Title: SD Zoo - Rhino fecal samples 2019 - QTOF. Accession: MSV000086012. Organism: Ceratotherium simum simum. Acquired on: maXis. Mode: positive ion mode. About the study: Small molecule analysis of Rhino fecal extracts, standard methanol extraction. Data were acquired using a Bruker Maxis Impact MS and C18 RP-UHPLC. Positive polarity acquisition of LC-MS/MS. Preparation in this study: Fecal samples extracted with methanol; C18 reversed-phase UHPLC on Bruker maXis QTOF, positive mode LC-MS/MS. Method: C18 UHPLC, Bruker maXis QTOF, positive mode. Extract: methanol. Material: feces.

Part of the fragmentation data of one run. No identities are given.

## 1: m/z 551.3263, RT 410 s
strong (>30%): 551.3241
medium (5-30%): 89.0602 102.0675 121.0653 133.0858 177.1120 407.2045 451.2313 495.2621 523.2720 524.2728 525.2846 549.3191 549.6542

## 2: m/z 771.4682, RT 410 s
strong (>30%): 771.4636
medium (5-30%): 133.0873
weak (<5%): 89.0608 121.0657 124.0820 144.0781 146.0951 147.0805 177.1127 247.2062 291.2340 407.2074 451.2323 768.4531

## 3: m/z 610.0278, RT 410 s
strong (>30%): 610.0253
medium (5-30%): 89.0607 123.0424 133.0880 247.2088 407.2083 608.3609
weak (<5%): 177.1145 181.0843 237.1131 287.1505 451.2322 495.2598 608.0231

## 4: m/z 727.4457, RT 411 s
strong (>30%): 727.4433
weak (<5%): 89.0619 121.0671 124.0820 133.0885 144.0779 147.0819 165.0931 177.1157 247.2099 291.2371 451.2345 724.4308 725.4388

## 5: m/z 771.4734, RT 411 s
strong (>30%): 771.4698
weak (<5%): 89.0613 121.0652 133.0882 144.0797 155.1017 166.0918 177.1144 247.2070 291.2372 705.4259 768.4534 768.9683 769.4698

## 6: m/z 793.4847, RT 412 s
strong (>30%): 793.4833
medium (5-30%): 133.0885
weak (<5%): 89.0613 144.0774 155.1045 166.0917 177.1123 247.2093 291.2344 727.4410 727.9453 749.9575 790.4778 790.9978

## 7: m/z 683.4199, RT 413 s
strong (>30%): 683.4184
weak (<5%): 89.0617 102.0697 121.0661 133.0881 165.0932 177.1152 247.2088 291.2359 451.2341 640.3634 680.4117 680.9072 681.4133

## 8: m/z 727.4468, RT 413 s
strong (>30%): 727.4444
weak (<5%): 89.0614 121.0678 124.0823 133.0881 144.0792 147.0828 149.0977 177.1152 247.2088 291.2379 451.2327 724.4345 724.9418

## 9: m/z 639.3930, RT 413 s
strong (>30%): 639.3898
weak (<5%): 87.0457 89.0614 102.0697 121.0665 123.0449 133.0883 147.0810 177.1155 247.2103 291.2374 636.3813 636.8822 637.3828

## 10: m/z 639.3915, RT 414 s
strong (>30%): 639.3892
weak (<5%): 89.0605 102.0682 121.0672 133.0878 165.0933 177.1144 247.2103 291.2373 407.2131 596.3360 636.3895 636.8794 637.3795

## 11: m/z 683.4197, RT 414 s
strong (>30%): 683.4163
weak (<5%): 89.0618 102.0694 121.0672 133.0887 165.0927 166.0917 177.1144 247.2103 248.2130 291.2359 451.2401 680.4078 680.9046

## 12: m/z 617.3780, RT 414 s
strong (>30%): 617.3763
medium (5-30%): 540.0137
weak (<5%): 121.0663 133.0875 177.1142 247.2097 331.9602 393.9772 415.9796 455.9950 476.0016 477.9959 558.0250 614.3696

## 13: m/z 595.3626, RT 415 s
strong (>30%): 595.3630
weak (<5%): 89.0609 102.0691 121.0672 123.0425 133.0876 147.0837 149.0997 177.1151 237.1118 247.2108 291.2367 592.3556 593.3616

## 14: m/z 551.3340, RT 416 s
strong (>30%): 551.3348
medium (5-30%): 133.0870
weak (<5%): 89.0597 102.0692 121.0659 177.1128 247.2057 522.2349 523.2418 523.2805 524.2834 525.2924 548.3319 549.3313

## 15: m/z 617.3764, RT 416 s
strong (>30%): 617.3745
medium (5-30%): 133.0873 413.9823 477.9924 540.0120 558.0240
weak (<5%): 121.0663 247.2101 331.9578 351.9626 393.9757 415.9770 455.9913 475.9998

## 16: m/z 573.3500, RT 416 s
strong (>30%): 573.3477
medium (5-30%): 123.0431
weak (<5%): 89.0615 133.0863 137.0607 165.0905 177.1137 181.0886 195.1009 197.0798 209.0823 291.2368 570.2801 571.2789

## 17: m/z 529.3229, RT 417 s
strong (>30%): 529.3208
medium (5-30%): 123.0429 137.0566 526.2505
weak (<5%): 89.0618 121.0681 133.0867 181.0867 197.0804 211.0975 451.2391 526.3077 526.8156 527.2472

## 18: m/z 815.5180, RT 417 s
strong (>30%): 815.5179
weak (<5%): 255.1214 291.2339

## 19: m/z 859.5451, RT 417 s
strong (>30%): 859.5451
weak (<5%): 123.0452 133.0865 137.0562 267.1211 269.1359 292.2363

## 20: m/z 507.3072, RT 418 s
strong (>30%): 507.3137
medium (5-30%): 89.0594 121.0658 133.1043 137.0604 179.1118 375.2007 505.2836 505.3265
weak (<5%): 123.0800 273.1313 319.2191 451.2366 504.7931

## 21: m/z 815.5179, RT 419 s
strong (>30%): 815.5190
weak (<5%): 123.0436 251.1263 812.5640

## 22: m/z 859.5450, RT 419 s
strong (>30%): 859.5449
weak (<5%): 123.0429 139.0758 179.0713 195.1015 211.0959 223.0965 237.1105 251.1242 255.1221 269.1425 295.1515 481.2411 857.4860

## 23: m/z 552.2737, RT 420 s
strong (>30%): 522.2302 523.2341 552.2721
medium (5-30%): 463.2170 479.2850 480.2850 494.2331 524.2383
weak (<5%): 123.0425 464.2207 479.2136 507.2113 521.2584 525.2871

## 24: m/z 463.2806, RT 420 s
strong (>30%): 95.0871 121.0678 123.0426 123.0820 127.0395 135.1186 149.0958 183.0677 189.0423 195.0977 207.1069 237.1146 251.1272 293.1364

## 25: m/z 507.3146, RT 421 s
strong (>30%): 123.0422 135.0804 155.0685 169.0883 197.0848 209.0805 237.1151 291.1284 381.1896 504.4207 504.8032 505.2922 505.3495 505.4180

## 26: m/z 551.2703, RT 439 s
strong (>30%): 551.2678
medium (5-30%): 478.2414 481.2997
weak (<5%): 123.0414 123.0831 137.0574 181.0849 381.3182 479.2448 479.2902 480.2851 522.2539 523.2629 533.2568

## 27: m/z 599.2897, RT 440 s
strong (>30%): 555.3011 556.3063 599.2909
medium (5-30%): 123.0439 137.0604 505.2641 506.2668 523.2702 557.3059 581.2871
weak (<5%): 181.0846 295.1166 323.1466 467.2496

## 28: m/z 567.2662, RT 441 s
strong (>30%): 567.2659
medium (5-30%): 123.0433 165.0940 197.0833 209.0784 237.1155 295.1198 311.1510 478.2453 495.2791 523.2719 551.2673 565.2415 565.3755

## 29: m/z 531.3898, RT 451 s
strong (>30%): 531.3923
medium (5-30%): 123.0409 137.0589 181.0840 183.0630 193.0802 195.1033 197.0785 209.0808 255.1258 267.1175 397.2720
weak (<5%): 125.0629 237.1131

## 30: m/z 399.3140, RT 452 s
strong (>30%): 399.3109
medium (5-30%): 109.1032 123.0437 209.0833 237.1136 255.1194
weak (<5%): 105.0702 121.1004 123.0836 133.1007 137.0615 159.1146 173.1431 267.1172
